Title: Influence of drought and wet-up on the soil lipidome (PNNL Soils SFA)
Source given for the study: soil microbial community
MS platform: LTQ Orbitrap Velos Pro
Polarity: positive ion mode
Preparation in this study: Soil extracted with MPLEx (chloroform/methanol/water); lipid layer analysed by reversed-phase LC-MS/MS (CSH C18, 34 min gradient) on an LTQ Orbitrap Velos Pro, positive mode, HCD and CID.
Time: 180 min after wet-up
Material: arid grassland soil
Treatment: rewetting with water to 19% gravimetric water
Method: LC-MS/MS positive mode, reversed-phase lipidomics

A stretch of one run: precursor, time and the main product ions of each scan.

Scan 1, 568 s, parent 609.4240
1) 354.255 (7)
2) 483.432 (4)
3) 485.377 (3)
4) 525.328 (3)
5) 541.378 (12)
6) 551.377 (100)
7) 553.326 (8)
8) 563.445 (4)
9) 573.451 (8)
10) 577.454 (3)
11) 581.429 (3)
12) 590.522 (17)
13) 591.455 (77)
14) 592.426 (6)

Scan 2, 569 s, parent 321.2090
1) 191.012 (6)
2) 219.141 (7)
3) 237.200 (13)
4) 261.215 (4)
5) 263.181 (5)
6) 265.193 (8)
7) 275.137 (7)
8) 279.187 (4)
9) 285.284 (12)
10) 289.194 (5)
11) 293.280 (5)
12) 302.272 (13)
13) 303.218 (100)
14) 304.245 (4)

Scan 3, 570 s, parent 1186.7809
1) 394.207 (11)
2) 539.386 (7)
3) 555.354 (14)
4) 648.414 (8)
5) 700.454 (9)
6) 775.497 (46)
7) 793.590 (11)
8) 874.653 (6)
9) 906.635 (9)
10) 920.666 (100)
11) 1019.705 (23)
12) 1041.661 (47)
13) 1087.809 (9)
14) 1168.781 (13)

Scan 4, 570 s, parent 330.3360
1) 254.147 (3)
2) 260.270 (5)
3) 273.157 (6)
4) 274.097 (16)
5) 284.289 (9)
6) 286.316 (12)
7) 288.237 (5)
8) 302.196 (6)
9) 311.306 (3)
10) 312.314 (81)
11) 313.181 (7)
12) 316.102 (3)
13) 321.315 (4)
14) 330.339 (100)

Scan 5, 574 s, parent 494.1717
1) 95.085 (4)
2) 98.027 (2)
3) 109.101 (4)
4) 195.138 (7)
5) 230.249 (3)
6) 240.232 (100)
7) 240.268 (7)
8) 258.242 (18)
9) 426.273 (3)
10) 458.407 (4)
11) 460.926 (2)
12) 466.386 (17)
13) 470.378 (2)
14) 476.273 (3)

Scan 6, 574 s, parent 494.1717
1) 240.160 (52)
2) 410.223 (4)
3) 424.176 (6)
4) 426.249 (12)
5) 434.396 (4)
6) 438.309 (12)
7) 445.190 (7)
8) 448.418 (5)
9) 450.385 (6)
10) 458.427 (10)
11) 459.475 (11)
12) 466.435 (22)
13) 476.399 (100)
14) 477.305 (22)

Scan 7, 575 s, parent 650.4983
1) 514.472 (9)
2) 526.389 (10)
3) 537.503 (9)
4) 551.534 (5)
5) 564.474 (8)
6) 566.418 (5)
7) 580.558 (8)
8) 581.522 (10)
9) 582.434 (33)
10) 592.528 (5)
11) 594.415 (7)
12) 614.574 (12)
13) 632.438 (100)
14) 633.505 (14)

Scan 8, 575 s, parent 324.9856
1) 109.080 (8)
2) 137.056 (9)
3) 151.109 (8)
4) 205.255 (8)
5) 251.211 (11)
6) 267.280 (7)
7) 269.085 (14)
8) 280.260 (7)
9) 289.207 (23)
10) 292.315 (7)
11) 293.257 (10)
12) 297.267 (8)
13) 306.297 (21)
14) 307.205 (100)

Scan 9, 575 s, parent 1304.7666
1) 525.335 (2)
2) 780.536 (14)
3) 785.467 (3)
4) 914.645 (3)
5) 927.744 (18)
6) 932.719 (3)
7) 1045.682 (59)
8) 1074.784 (15)
9) 1173.001 (16)
10) 1173.738 (100)
11) 1268.919 (2)
12) 1272.762 (9)
13) 1286.230 (6)
14) 1287.054 (19)

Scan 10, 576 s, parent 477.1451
1) 353.174 (4)
2) 375.327 (5)
3) 391.291 (4)
4) 393.171 (9)
5) 409.236 (10)
6) 421.219 (14)
7) 431.334 (5)
8) 435.341 (5)
9) 441.353 (15)
10) 442.324 (20)
11) 449.378 (6)
12) 458.387 (14)
13) 459.345 (100)
14) 460.297 (7)

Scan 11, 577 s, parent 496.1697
1) 292.223 (8)
2) 394.320 (6)
3) 408.251 (9)
4) 412.315 (6)
5) 428.277 (14)
6) 436.363 (10)
7) 439.332 (8)
8) 440.261 (20)
9) 447.200 (7)
10) 452.416 (7)
11) 460.162 (7)
12) 468.265 (9)
13) 478.270 (100)
14) 479.425 (41)

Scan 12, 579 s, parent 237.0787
1) 123.089 (17)
2) 151.159 (19)
3) 159.117 (5)
4) 173.166 (5)
5) 180.996 (5)
6) 195.036 (3)
7) 205.770 (10)
8) 206.962 (3)
9) 219.071 (100)

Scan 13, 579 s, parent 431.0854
1) 291.099 (1)
2) 340.971 (15)
3) 342.059 (14)
4) 342.958 (100)
5) 359.070 (2)
6) 360.096 (2)
7) 360.954 (9)
8) 375.173 (1)
9) 413.278 (5)
10) 415.078 (1)

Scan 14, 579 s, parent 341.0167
1) 73.079 (3)
2) 267.278 (4)
3) 281.324 (2)
4) 285.214 (7)
5) 291.293 (3)
6) 298.299 (6)
7) 299.309 (3)
8) 308.280 (5)
9) 312.353 (14)
10) 313.301 (7)
11) 322.283 (21)
12) 323.288 (18)
13) 324.972 (100)
14) 327.028 (4)

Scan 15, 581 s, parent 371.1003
1) 149.044 (8)
2) 167.035 (4)
3) 228.231 (8)
4) 229.235 (3)
5) 247.096 (4)
6) 266.999 (100)
7) 281.050 (12)
8) 285.009 (84)
9) 299.062 (3)
10) 315.159 (14)
11) 339.037 (6)
12) 342.365 (3)
13) 353.172 (5)
14) 355.069 (91)

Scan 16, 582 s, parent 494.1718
1) 240.245 (85)
2) 395.272 (13)
3) 409.494 (14)
4) 426.431 (15)
5) 438.296 (12)
6) 445.168 (18)
7) 448.457 (13)
8) 450.507 (14)
9) 458.354 (15)
10) 459.471 (11)
11) 464.349 (9)
12) 466.462 (24)
13) 476.407 (100)
14) 477.410 (59)

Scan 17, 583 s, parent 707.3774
1) 567.299 (9)
2) 571.298 (8)
3) 581.318 (8)
4) 583.301 (15)
5) 605.328 (47)
6) 619.371 (47)
7) 621.385 (5)
8) 623.326 (7)
9) 637.300 (4)
10) 639.320 (100)
11) 651.318 (28)
12) 671.533 (5)
13) 688.746 (11)
14) 689.511 (35)

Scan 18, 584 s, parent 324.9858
1) 137.144 (7)
2) 165.204 (8)
3) 239.131 (9)
4) 254.256 (51)
5) 255.280 (18)
6) 265.228 (8)
7) 267.073 (7)
8) 269.186 (10)
9) 279.160 (12)
10) 281.190 (7)
11) 289.314 (17)
12) 297.150 (11)
13) 306.254 (30)
14) 307.149 (100)

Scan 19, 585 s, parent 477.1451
1) 367.195 (5)
2) 393.270 (8)
3) 403.307 (4)
4) 409.202 (5)
5) 417.366 (4)
6) 419.375 (4)
7) 421.216 (11)
8) 431.389 (6)
9) 435.248 (4)
10) 441.311 (11)
11) 449.394 (4)
12) 458.379 (12)
13) 459.361 (100)
14) 460.419 (7)

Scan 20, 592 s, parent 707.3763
1) 499.265 (5)
2) 566.524 (5)
3) 567.385 (11)
4) 571.324 (7)
5) 581.268 (9)
6) 583.313 (17)
7) 605.339 (54)
8) 619.347 (38)
9) 623.490 (6)
10) 639.290 (100)
11) 651.280 (28)
12) 671.555 (7)
13) 688.745 (18)
14) 689.493 (55)

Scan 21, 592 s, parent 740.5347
1) 132.101 (3)
2) 135.116 (3)
3) 184.073 (2)
4) 203.033 (11)
5) 204.036 (3)
6) 327.086 (6)
7) 328.089 (4)
8) 347.140 (9)
9) 366.301 (2)
10) 403.202 (100)
11) 427.401 (2)
12) 459.265 (24)
13) 722.552 (4)
14) 722.669 (2)

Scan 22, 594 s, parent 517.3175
1) 393.257 (8)
2) 415.257 (5)
3) 433.269 (6)
4) 443.315 (7)
5) 447.306 (10)
6) 448.166 (5)
7) 449.230 (32)
8) 457.339 (6)
9) 461.250 (10)
10) 473.258 (14)
11) 481.372 (11)
12) 489.141 (7)
13) 498.517 (20)
14) 499.380 (100)

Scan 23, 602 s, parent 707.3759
1) 567.334 (11)
2) 581.258 (9)
3) 583.338 (11)
4) 594.508 (10)
5) 605.376 (24)
6) 619.377 (19)
7) 623.429 (8)
8) 638.598 (10)
9) 639.392 (63)
10) 649.392 (15)
11) 651.306 (23)
12) 671.536 (12)
13) 688.583 (37)
14) 689.516 (100)

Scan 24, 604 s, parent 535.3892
1) 145.087 (5)
2) 176.984 (81)
3) 178.012 (58)
4) 179.024 (24)
5) 341.292 (9)
6) 343.165 (7)
7) 399.277 (9)
8) 411.335 (9)
9) 466.410 (6)
10) 467.339 (68)
11) 479.362 (11)
12) 499.399 (9)
13) 516.596 (14)
14) 517.406 (100)

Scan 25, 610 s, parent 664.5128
1) 245.132 (14)
2) 246.141 (7)
3) 532.478 (7)
4) 533.429 (15)
5) 550.409 (26)
6) 551.456 (100)
7) 552.385 (8)
8) 596.411 (21)
9) 607.524 (8)
10) 608.415 (49)
11) 628.406 (10)
12) 645.744 (16)
13) 646.542 (79)
14) 647.511 (11)

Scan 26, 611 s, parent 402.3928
1) 95.084 (31)
2) 109.101 (28)
3) 136.117 (25)
4) 223.181 (28)
5) 269.248 (24)
6) 277.139 (32)
7) 278.147 (77)
8) 290.274 (26)
9) 342.239 (34)
10) 346.215 (37)
11) 347.139 (48)
12) 363.797 (26)
13) 384.225 (100)
14) 384.326 (33)

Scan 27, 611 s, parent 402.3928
1) 276.185 (9)
2) 278.219 (7)
3) 283.070 (6)
4) 290.229 (6)
5) 319.201 (6)
6) 334.172 (6)
7) 342.089 (8)
8) 347.362 (23)
9) 358.359 (6)
10) 367.413 (8)
11) 374.347 (8)
12) 384.309 (100)
13) 385.287 (92)
14) 387.130 (6)

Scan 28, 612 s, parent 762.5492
1) 195.094 (4)
2) 281.167 (12)
3) 478.459 (6)
4) 482.441 (100)
5) 492.441 (11)
6) 508.537 (5)
7) 526.468 (17)
8) 594.506 (3)
9) 605.573 (6)
10) 718.626 (3)
11) 726.648 (6)
12) 743.765 (8)
13) 744.623 (45)
14) 745.471 (5)

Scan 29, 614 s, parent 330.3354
1) 258.236 (2)
2) 270.259 (2)
3) 273.173 (3)
4) 274.052 (9)
5) 284.165 (3)
6) 289.003 (2)
7) 294.348 (5)
8) 298.251 (10)
9) 300.914 (2)
10) 311.298 (2)
11) 312.312 (100)
12) 313.268 (2)
13) 320.751 (3)
14) 330.338 (71)

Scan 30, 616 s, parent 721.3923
1) 513.240 (10)
2) 569.380 (10)
3) 581.289 (20)
4) 585.278 (11)
5) 597.276 (15)
6) 619.391 (81)
7) 635.373 (7)
8) 637.469 (13)
9) 653.318 (100)
10) 665.420 (22)
11) 685.560 (9)
12) 702.627 (29)
13) 703.524 (69)
14) 704.361 (5)

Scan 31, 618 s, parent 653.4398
1) 291.089 (21)
2) 293.095 (40)
3) 307.152 (20)
4) 349.170 (26)
5) 483.330 (41)
6) 497.350 (23)
7) 513.199 (31)
8) 529.320 (25)
9) 551.375 (100)
10) 565.346 (58)
11) 569.303 (37)
12) 585.345 (97)
13) 597.281 (34)
14) 635.465 (92)

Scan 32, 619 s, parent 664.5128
1) 245.142 (10)
2) 358.289 (8)
3) 420.351 (7)
4) 532.480 (8)
5) 533.505 (16)
6) 550.474 (24)
7) 551.472 (100)
8) 552.450 (7)
9) 596.453 (11)
10) 607.456 (7)
11) 608.455 (52)
12) 645.894 (11)
13) 646.588 (65)
14) 647.486 (10)

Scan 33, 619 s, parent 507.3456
1) 249.066 (1)
2) 315.117 (9)
3) 369.219 (2)
4) 371.196 (16)
5) 383.180 (12)
6) 421.269 (2)
7) 437.297 (3)
8) 439.273 (100)
9) 451.345 (3)
10) 465.393 (2)
11) 471.353 (3)
12) 488.561 (3)
13) 489.406 (28)
14) 491.165 (2)

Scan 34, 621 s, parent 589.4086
1) 144.963 (15)
2) 177.001 (100)
3) 251.043 (5)
4) 385.153 (1)
5) 395.359 (2)
6) 409.350 (4)
7) 413.407 (1)
8) 515.385 (4)
9) 533.428 (1)
10) 553.508 (1)
11) 570.464 (3)
12) 571.446 (11)

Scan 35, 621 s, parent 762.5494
1) 167.028 (4)
2) 195.060 (14)
3) 281.132 (41)
4) 478.424 (7)
5) 482.423 (100)
6) 492.440 (9)
7) 508.479 (4)
8) 526.475 (15)
9) 594.392 (13)
10) 605.513 (5)
11) 726.534 (4)
12) 743.860 (4)
13) 744.608 (29)
14) 745.620 (3)

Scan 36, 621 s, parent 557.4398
1) 391.366 (4)
2) 409.370 (22)
3) 427.426 (4)
4) 445.272 (1)
5) 465.397 (75)
6) 465.997 (2)
7) 483.416 (43)
8) 501.308 (5)
9) 521.378 (3)
10) 538.596 (5)
11) 539.461 (100)
12) 540.468 (3)
13) 557.434 (6)

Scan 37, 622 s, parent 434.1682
1) 237.029 (28)
2) 385.089 (100)
3) 398.343 (1)
4) 415.477 (5)
5) 417.180 (31)

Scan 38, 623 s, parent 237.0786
1) 136.038 (4)
2) 139.120 (6)
3) 147.091 (4)
4) 153.092 (3)
5) 161.063 (5)
6) 163.009 (3)
7) 175.126 (9)
8) 177.192 (4)
9) 181.014 (14)
10) 191.081 (10)
11) 195.032 (17)
12) 196.113 (8)
13) 201.104 (19)
14) 219.095 (100)

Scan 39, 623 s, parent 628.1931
1) 222.969 (15)
2) 355.141 (11)
3) 371.039 (53)
4) 445.061 (20)
5) 560.376 (5)
6) 572.298 (6)
7) 581.424 (4)
8) 583.515 (7)
9) 591.515 (5)
10) 592.563 (16)
11) 593.290 (19)
12) 609.455 (29)
13) 610.467 (100)
14) 611.317 (10)

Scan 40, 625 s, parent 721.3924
1) 513.251 (8)
2) 569.328 (7)
3) 581.305 (17)
4) 585.285 (8)
5) 597.306 (12)
6) 619.387 (100)
7) 635.495 (5)
8) 637.309 (15)
9) 652.780 (14)
10) 653.422 (92)
11) 665.341 (23)
12) 685.540 (7)
13) 702.704 (10)
14) 703.535 (42)

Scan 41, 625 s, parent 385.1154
1) 133.049 (1)
2) 147.065 (4)
3) 149.045 (7)
4) 163.060 (100)
5) 181.071 (11)
6) 237.079 (5)
7) 281.051 (27)
8) 297.046 (4)
9) 299.061 (10)
10) 385.118 (2)

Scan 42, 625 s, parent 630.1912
1) 223.004 (6)
2) 355.149 (4)
3) 371.133 (11)
4) 372.135 (7)
5) 373.148 (14)
6) 447.214 (8)
7) 562.365 (4)
8) 585.364 (5)
9) 594.564 (10)
10) 595.388 (12)
11) 602.542 (4)
12) 611.867 (34)
13) 612.538 (100)
14) 613.442 (12)

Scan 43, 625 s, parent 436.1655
1) 237.026 (8)
2) 238.021 (6)
3) 239.017 (15)
4) 299.102 (1)
5) 313.172 (2)
6) 385.905 (6)
7) 387.097 (100)
8) 400.246 (1)
9) 417.364 (4)
10) 419.219 (24)

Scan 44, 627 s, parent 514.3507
1) 393.171 (24)
2) 411.181 (49)
3) 412.232 (10)
4) 429.256 (66)
5) 430.195 (7)
6) 433.216 (6)
7) 446.243 (7)
8) 451.403 (7)
9) 458.197 (9)
10) 461.370 (8)
11) 478.423 (12)
12) 479.364 (10)
13) 496.322 (100)
14) 497.342 (49)

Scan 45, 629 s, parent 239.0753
1) 75.101 (4)
2) 79.100 (3)
3) 89.088 (8)
4) 114.933 (3)
5) 169.115 (7)
6) 174.912 (3)
7) 179.096 (18)
8) 181.063 (2)
9) 185.160 (3)
10) 196.892 (10)
11) 203.211 (26)
12) 206.930 (9)
13) 221.139 (100)
14) 234.092 (8)

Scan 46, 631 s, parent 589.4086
1) 144.968 (18)
2) 176.991 (100)
3) 251.001 (6)
4) 395.358 (2)
5) 413.322 (2)
6) 515.414 (3)
7) 521.330 (2)
8) 531.243 (5)
9) 533.360 (2)
10) 545.449 (2)
11) 553.427 (3)
12) 570.547 (9)
13) 571.447 (21)
14) 572.521 (2)

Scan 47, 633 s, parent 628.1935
1) 222.939 (13)
2) 355.022 (10)
3) 371.089 (42)
4) 445.183 (14)
5) 554.084 (10)
6) 560.500 (8)
7) 572.385 (11)
8) 583.511 (8)
9) 592.514 (13)
10) 593.242 (15)
11) 609.815 (43)
12) 610.490 (100)
13) 611.310 (10)
14) 619.396 (7)

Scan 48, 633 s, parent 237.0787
1) 109.083 (22)
2) 121.080 (8)
3) 137.094 (6)
4) 147.128 (7)
5) 152.127 (9)
6) 163.108 (13)
7) 167.110 (8)
8) 177.176 (39)
9) 179.031 (11)
10) 191.102 (5)
11) 194.996 (26)
12) 201.136 (14)
13) 219.187 (100)

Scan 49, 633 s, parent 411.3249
1) 109.101 (4)
2) 123.116 (3)
3) 135.116 (4)
4) 173.096 (20)
5) 175.111 (19)
6) 191.106 (100)
7) 213.127 (7)
8) 215.142 (11)
9) 231.137 (4)
10) 267.174 (3)
11) 269.189 (4)
12) 323.236 (7)
13) 393.314 (66)
14) 411.328 (65)

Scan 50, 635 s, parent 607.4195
1) 471.423 (3)
2) 483.349 (2)
3) 494.369 (2)
4) 539.354 (12)
5) 547.449 (3)
6) 549.440 (4)
7) 551.295 (11)
8) 561.487 (2)
9) 571.462 (8)
10) 575.405 (3)
11) 579.469 (2)
12) 588.717 (10)
13) 589.458 (100)
14) 590.452 (6)

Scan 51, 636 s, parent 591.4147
1) 145.028 (6)
2) 146.032 (3)
3) 177.054 (100)
4) 178.058 (54)
5) 179.060 (11)
6) 195.065 (1)
7) 251.091 (1)
8) 591.415 (35)

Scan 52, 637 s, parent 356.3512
1) 235.109 (2)
2) 268.179 (2)
3) 268.952 (2)
4) 280.337 (4)
5) 285.107 (2)
6) 286.240 (2)
7) 296.280 (3)
8) 300.062 (3)
9) 301.189 (15)
10) 310.298 (6)
11) 324.258 (6)
12) 338.268 (24)
13) 339.216 (9)
14) 356.347 (100)

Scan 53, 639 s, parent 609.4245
1) 405.279 (3)
2) 427.310 (3)
3) 485.217 (4)
4) 541.328 (13)
5) 549.483 (4)
6) 551.317 (14)
7) 553.402 (8)
8) 563.347 (7)
9) 567.495 (5)
10) 573.553 (11)
11) 577.498 (3)
12) 590.591 (11)
13) 591.425 (100)
14) 592.393 (6)

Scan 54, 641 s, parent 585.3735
1) 275.141 (38)
2) 315.117 (42)
3) 317.101 (40)
4) 345.217 (24)
5) 371.199 (20)
6) 373.164 (72)
7) 385.188 (37)
8) 391.145 (29)
9) 441.214 (46)
10) 449.188 (27)
11) 500.314 (48)
12) 517.195 (100)
13) 566.549 (23)
14) 567.423 (56)

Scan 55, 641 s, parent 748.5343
1) 167.025 (5)
2) 195.066 (33)
3) 211.054 (36)
4) 267.117 (15)
5) 281.113 (92)
6) 464.448 (4)
7) 580.409 (64)
8) 680.537 (8)
9) 711.947 (5)
10) 712.676 (13)
11) 716.463 (6)
12) 729.782 (24)
13) 730.631 (100)
14) 731.710 (8)

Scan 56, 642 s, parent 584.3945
1) 379.217 (9)
2) 380.232 (9)
3) 411.163 (14)
4) 479.386 (11)
5) 497.679 (5)
6) 498.515 (12)
7) 499.304 (100)
8) 515.482 (9)
9) 516.386 (32)
10) 548.431 (8)
11) 549.403 (5)
12) 565.603 (16)
13) 566.464 (56)
14) 567.345 (32)

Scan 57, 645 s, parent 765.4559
1) 177.004 (100)
2) 311.070 (31)
3) 353.092 (16)
4) 589.468 (87)
5) 590.452 (10)
6) 631.397 (7)
7) 641.449 (11)
8) 691.519 (11)
9) 697.513 (7)
10) 705.575 (7)
11) 707.600 (9)
12) 729.562 (9)
13) 746.713 (23)
14) 747.621 (63)

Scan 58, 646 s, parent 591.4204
1) 145.028 (6)
2) 146.032 (3)
3) 177.054 (100)
4) 178.058 (60)
5) 179.060 (13)
6) 195.065 (2)
7) 196.068 (2)
8) 591.414 (19)

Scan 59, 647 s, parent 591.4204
1) 144.929 (16)
2) 146.036 (7)
3) 176.971 (100)
4) 177.969 (53)
5) 178.958 (9)
6) 251.012 (13)
7) 252.028 (11)
8) 396.364 (4)
9) 411.346 (8)
10) 516.486 (4)
11) 572.384 (6)
12) 573.413 (20)
13) 574.456 (4)
14) 591.415 (17)

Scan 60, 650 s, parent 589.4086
1) 145.006 (15)
2) 176.967 (100)
3) 177.931 (2)
4) 251.022 (10)
5) 395.418 (2)
6) 413.298 (1)
7) 515.291 (3)
8) 531.413 (1)
9) 533.348 (1)
10) 570.501 (5)
11) 571.437 (11)
12) 572.432 (2)

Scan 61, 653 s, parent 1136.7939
1) 592.459 (4)
2) 625.433 (5)
3) 643.426 (49)
4) 647.643 (2)
5) 661.434 (100)
6) 846.652 (3)
7) 971.821 (3)
8) 989.900 (2)
9) 1068.754 (3)
10) 1092.804 (3)
11) 1100.856 (4)
12) 1104.924 (3)
13) 1118.807 (45)
14) 1119.559 (3)

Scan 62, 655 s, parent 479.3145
1) 325.206 (5)
2) 341.191 (22)
3) 357.229 (5)
4) 371.183 (7)
5) 377.208 (4)
6) 395.242 (20)
7) 411.244 (5)
8) 419.273 (4)
9) 423.238 (7)
10) 433.312 (3)
11) 437.182 (4)
12) 443.352 (9)
13) 451.332 (5)
14) 461.257 (100)

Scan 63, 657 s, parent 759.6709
1) 635.393 (3)
2) 646.552 (5)
3) 665.610 (30)
4) 683.633 (44)
5) 691.445 (6)
6) 701.612 (100)
7) 702.333 (4)
8) 703.544 (4)
9) 715.549 (2)
10) 723.489 (7)
11) 727.487 (2)
12) 740.773 (7)
13) 741.574 (43)
14) 742.469 (5)

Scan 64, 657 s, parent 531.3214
1) 133.030 (1)
2) 189.102 (1)
3) 245.173 (17)
4) 395.210 (1)
5) 419.233 (8)
6) 457.291 (3)
7) 461.375 (1)
8) 463.322 (6)
9) 475.273 (100)
10) 475.957 (2)
11) 495.365 (1)
12) 512.555 (3)
13) 513.370 (23)

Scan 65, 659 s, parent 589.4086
1) 144.966 (15)
2) 177.011 (100)
3) 251.008 (10)
4) 385.235 (2)
5) 395.421 (2)
6) 475.290 (3)
7) 515.488 (4)
8) 521.395 (2)
9) 533.318 (4)
10) 545.436 (2)
11) 553.474 (3)
12) 570.525 (11)
13) 571.468 (24)
14) 572.412 (2)

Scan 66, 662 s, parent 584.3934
1) 379.202 (6)
2) 393.205 (26)
3) 411.215 (38)
4) 417.353 (8)
5) 435.250 (12)
6) 443.386 (13)
7) 461.264 (39)
8) 479.283 (21)
9) 499.200 (100)
10) 516.344 (12)
11) 549.387 (10)
12) 565.408 (12)
13) 566.573 (51)
14) 567.379 (93)

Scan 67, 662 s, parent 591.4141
1) 95.085 (4)
2) 109.101 (5)
3) 123.117 (2)
4) 135.116 (3)
5) 145.028 (7)
6) 146.031 (3)
7) 151.038 (3)
8) 177.054 (100)
9) 178.057 (55)
10) 179.060 (11)
11) 195.066 (2)
12) 341.173 (2)
13) 535.300 (4)
14) 591.418 (13)

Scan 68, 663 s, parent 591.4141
1) 144.982 (2)
2) 176.973 (12)
3) 177.983 (6)
4) 381.233 (3)
5) 411.485 (2)
6) 523.356 (2)
7) 532.798 (12)
8) 533.405 (100)
9) 534.065 (3)
10) 535.353 (3)
11) 555.474 (3)
12) 572.474 (9)
13) 573.463 (26)
14) 574.406 (6)

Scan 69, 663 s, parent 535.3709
1) 221.080 (12)
2) 275.128 (9)
3) 277.143 (35)
4) 340.357 (25)
5) 341.209 (18)
6) 342.178 (23)
7) 343.190 (100)
8) 382.379 (11)
9) 384.383 (13)
10) 393.241 (14)
11) 411.252 (91)
12) 467.312 (30)
13) 517.360 (9)
14) 535.369 (33)

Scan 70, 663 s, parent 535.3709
1) 340.363 (2)
2) 341.222 (6)
3) 343.186 (7)
4) 399.276 (8)
5) 409.305 (2)
6) 410.275 (3)
7) 411.269 (15)
8) 465.390 (8)
9) 466.397 (18)
10) 467.313 (100)
11) 475.442 (3)
12) 479.325 (3)
13) 516.445 (6)
14) 517.415 (20)

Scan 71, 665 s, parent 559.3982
1) 119.012 (3)
2) 146.993 (100)
3) 176.998 (1)
4) 221.000 (9)
5) 355.111 (1)
6) 395.421 (7)
7) 413.367 (2)
8) 491.423 (9)
9) 501.326 (2)
10) 503.299 (5)
11) 523.416 (4)
12) 540.499 (7)
13) 541.459 (29)
14) 542.409 (3)

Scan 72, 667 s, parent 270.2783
1) 152.995 (4)
2) 155.099 (7)
3) 170.188 (19)
4) 174.137 (7)
5) 188.019 (12)
6) 198.221 (8)
7) 200.099 (41)
8) 209.995 (18)
9) 214.185 (14)
10) 226.157 (10)
11) 228.156 (18)
12) 240.094 (6)
13) 252.185 (100)
14) 253.081 (23)

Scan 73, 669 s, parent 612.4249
1) 343.269 (9)
2) 347.168 (10)
3) 365.151 (14)
4) 367.323 (13)
5) 375.216 (9)
6) 393.203 (31)
7) 411.234 (38)
8) 431.230 (15)
9) 481.302 (17)
10) 499.256 (100)
11) 567.467 (11)
12) 576.423 (9)
13) 594.518 (72)
14) 595.440 (11)

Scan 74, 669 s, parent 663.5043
1) 217.071 (6)
2) 330.225 (4)
3) 447.357 (4)
4) 448.365 (7)
5) 546.482 (6)
6) 547.441 (14)
7) 551.451 (4)
8) 564.413 (23)
9) 565.434 (100)
10) 608.410 (10)
11) 636.489 (4)
12) 645.687 (5)
13) 646.530 (19)
14) 647.343 (5)

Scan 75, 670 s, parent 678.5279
1) 245.096 (13)
2) 246.173 (5)
3) 358.339 (9)
4) 359.362 (6)
5) 434.398 (6)
6) 546.431 (8)
7) 547.463 (15)
8) 564.428 (32)
9) 565.447 (100)
10) 620.451 (6)
11) 642.544 (6)
12) 659.693 (10)
13) 660.585 (55)
14) 661.491 (22)

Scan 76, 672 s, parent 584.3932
1) 135.018 (3)
2) 393.154 (9)
3) 411.194 (23)
4) 433.232 (7)
5) 435.353 (5)
6) 461.294 (9)
7) 479.295 (11)
8) 481.334 (5)
9) 499.237 (100)
10) 516.295 (5)
11) 549.369 (4)
12) 565.403 (3)
13) 566.513 (14)
14) 567.351 (31)

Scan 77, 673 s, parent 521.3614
1) 263.100 (2)
2) 317.192 (2)
3) 329.188 (10)
4) 331.157 (2)
5) 341.178 (4)
6) 383.208 (2)
7) 385.257 (14)
8) 397.238 (12)
9) 451.342 (3)
10) 453.288 (100)
11) 465.298 (4)
12) 485.531 (2)
13) 502.697 (2)
14) 503.415 (17)

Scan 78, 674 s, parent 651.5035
1) 227.119 (3)
2) 231.097 (18)
3) 344.244 (14)
4) 421.337 (12)
5) 439.344 (3)
6) 520.449 (9)
7) 534.407 (15)
8) 538.398 (66)
9) 551.764 (9)
10) 552.432 (100)
11) 553.139 (3)
12) 583.376 (5)
13) 623.614 (6)
14) 633.476 (18)

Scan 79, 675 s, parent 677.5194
1) 227.149 (2)
2) 245.149 (11)
3) 358.246 (8)
4) 433.362 (8)
5) 451.395 (3)
6) 536.559 (2)
7) 546.475 (16)
8) 564.450 (100)
9) 565.113 (3)
10) 609.534 (2)
11) 619.435 (2)
12) 649.625 (3)
13) 658.830 (5)
14) 659.586 (16)

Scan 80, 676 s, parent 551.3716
1) 277.143 (18)
2) 293.138 (92)
3) 343.190 (16)
4) 357.205 (22)
5) 359.184 (31)
6) 395.257 (17)
7) 397.237 (20)
8) 409.236 (18)
9) 415.247 (43)
10) 427.246 (31)
11) 465.300 (25)
12) 483.310 (68)
13) 533.360 (31)
14) 551.368 (100)

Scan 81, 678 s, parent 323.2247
1) 97.133 (4)
2) 151.063 (4)
3) 197.229 (5)
4) 221.135 (5)
5) 225.151 (4)
6) 237.135 (4)
7) 249.140 (4)
8) 253.169 (5)
9) 267.150 (9)
10) 277.211 (8)
11) 287.188 (11)
12) 304.247 (4)
13) 305.161 (100)
14) 313.710 (4)

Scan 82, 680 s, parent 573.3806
1) 177.061 (7)
2) 327.278 (8)
3) 353.248 (4)
4) 369.178 (13)
5) 504.274 (8)
6) 505.411 (11)
7) 515.388 (7)
8) 517.310 (5)
9) 527.459 (4)
10) 536.434 (4)
11) 537.477 (12)
12) 554.466 (56)
13) 555.455 (100)
14) 556.374 (11)

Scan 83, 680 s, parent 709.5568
1) 565.474 (17)
2) 589.464 (6)
3) 607.412 (6)
4) 633.485 (6)
5) 641.396 (10)
6) 651.451 (62)
7) 653.370 (7)
8) 664.601 (6)
9) 665.525 (7)
10) 673.617 (14)
11) 677.676 (6)
12) 690.752 (34)
13) 691.581 (100)
14) 692.481 (12)

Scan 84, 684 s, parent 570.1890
1) 325.390 (2)
2) 332.283 (1)
3) 357.096 (2)
4) 371.083 (8)
5) 372.133 (6)
6) 373.054 (22)
7) 501.488 (2)
8) 502.371 (2)
9) 505.133 (2)
10) 519.365 (2)
11) 521.065 (100)
12) 551.458 (6)
13) 552.448 (15)
14) 553.296 (3)

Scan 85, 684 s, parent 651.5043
1) 185.138 (2)
2) 213.071 (2)
3) 231.105 (15)
4) 344.240 (11)
5) 421.345 (10)
6) 439.362 (2)
7) 520.384 (14)
8) 534.402 (7)
9) 538.393 (100)
10) 552.410 (50)
11) 583.412 (5)
12) 615.482 (2)
13) 623.481 (6)
14) 633.457 (14)

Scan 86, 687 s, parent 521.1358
1) 281.010 (20)
2) 282.027 (9)
3) 282.986 (28)
4) 299.121 (4)
5) 301.069 (4)
6) 329.201 (2)
7) 341.214 (2)
8) 385.128 (5)
9) 397.290 (5)
10) 417.141 (2)
11) 453.280 (40)
12) 503.403 (13)
13) 504.276 (11)
14) 505.120 (100)

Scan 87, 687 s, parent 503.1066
1) 147.065 (51)
2) 149.045 (66)
3) 167.055 (4)
4) 221.084 (27)
5) 239.094 (5)
6) 281.050 (100)
7) 299.061 (40)
8) 324.986 (2)
9) 326.965 (37)
10) 341.017 (24)
11) 344.976 (22)
12) 359.027 (10)
13) 399.005 (2)
14) 415.036 (42)

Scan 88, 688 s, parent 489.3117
1) 377.187 (8)
2) 433.249 (100)
3) 489.312 (79)

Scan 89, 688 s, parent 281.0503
1) 171.180 (4)
2) 184.181 (3)
3) 198.249 (5)
4) 209.026 (3)
5) 211.093 (5)
6) 225.090 (17)
7) 238.125 (2)
8) 245.229 (26)
9) 253.122 (5)
10) 262.185 (4)
11) 263.155 (100)
12) 264.243 (24)
13) 265.163 (9)
14) 278.188 (2)

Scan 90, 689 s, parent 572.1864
1) 371.164 (2)
2) 372.278 (2)
3) 373.192 (17)
4) 374.139 (10)
5) 375.117 (12)
6) 507.214 (2)
7) 522.077 (9)
8) 523.168 (100)
9) 535.550 (2)
10) 536.485 (3)
11) 537.346 (3)
12) 553.424 (11)
13) 554.529 (30)
14) 555.434 (6)

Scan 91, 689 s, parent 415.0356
1) 159.116 (2)
2) 216.066 (3)
3) 275.127 (19)
4) 289.144 (2)
5) 290.142 (2)
6) 291.159 (6)
7) 326.965 (100)
8) 344.976 (62)
9) 355.250 (4)
10) 359.185 (4)
11) 396.335 (7)
12) 397.344 (3)
13) 399.005 (4)
14) 415.036 (79)
